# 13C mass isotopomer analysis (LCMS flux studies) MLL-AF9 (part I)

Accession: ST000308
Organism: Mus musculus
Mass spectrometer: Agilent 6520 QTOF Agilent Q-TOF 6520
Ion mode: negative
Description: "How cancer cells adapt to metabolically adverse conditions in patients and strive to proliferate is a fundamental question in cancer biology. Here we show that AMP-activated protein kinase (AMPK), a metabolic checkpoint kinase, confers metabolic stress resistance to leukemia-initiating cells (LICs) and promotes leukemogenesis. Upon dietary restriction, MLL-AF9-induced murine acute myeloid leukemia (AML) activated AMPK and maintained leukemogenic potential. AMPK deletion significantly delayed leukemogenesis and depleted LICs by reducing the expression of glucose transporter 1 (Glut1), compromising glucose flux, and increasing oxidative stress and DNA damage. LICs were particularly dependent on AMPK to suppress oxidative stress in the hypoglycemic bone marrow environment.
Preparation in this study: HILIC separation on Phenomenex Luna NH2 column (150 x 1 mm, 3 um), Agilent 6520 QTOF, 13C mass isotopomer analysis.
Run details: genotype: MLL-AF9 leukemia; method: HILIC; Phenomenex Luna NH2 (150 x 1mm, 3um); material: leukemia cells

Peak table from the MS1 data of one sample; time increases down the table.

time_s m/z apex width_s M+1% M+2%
218 482.267 1.5e3 11 - -
218 469.289 1.4e3 12 - -
218 826.575 1.3e3 50 - -
218 214.188 1.3e3 17 - -
219 790.513 2.5e3 7 - -
219 850.628 1.4e3 9 - -
220 660.579 3.6e3 81 - -
220 209.153 1.8e3 23 - -
220 716.508 1.4e3 38 - -
220 368.246 1.3e3 12 - -
220 793.521 1.3e3 13 - -
220 605.406 1.3e3 15 - -
221 888.565 1.4e3 31 - -
222 335.232 4.6e3 11 - -
222 662.482 2.1e3 22 55 -
222 391.288 2.0e3 45 - -
222 661.568 1.8e3 26 - -
223 742.515 2.7e3 12 - -
223 687.606 2.5e3 46 - -
223 724.506 1.6e3 19 - -
223 257.174 1.3e3 23 - -
223 754.549 1.2e3 11 - -
224 465.157 4.6e3 24 - -
224 311.170 1.5e3 17 - -
225 345.135 3.3e3 8 - -
225 758.532 3.2e3 59 - -
225 840.552 1.4e3 10 - -
225 388.826 1.3e3 99 - -
226 345.140 3.4e3 9 - -
226 251.131 1.6e3 9 - -
226 347.137 1.3e3 11 - -
227 723.514 3.8e3 23 47 37
227 829.285 1.5e3 108 - -
227 902.548 1.4e3 54 - -
228 899.526 1.4e3 28 - -
228 807.551 1.3e3 49 - -
228 703.541 1.2e3 26 - -
229 710.536 1.2e3 7 - -
230 780.524 3.9e3 27 59 -
230 334.082 2.1e3 30 - -
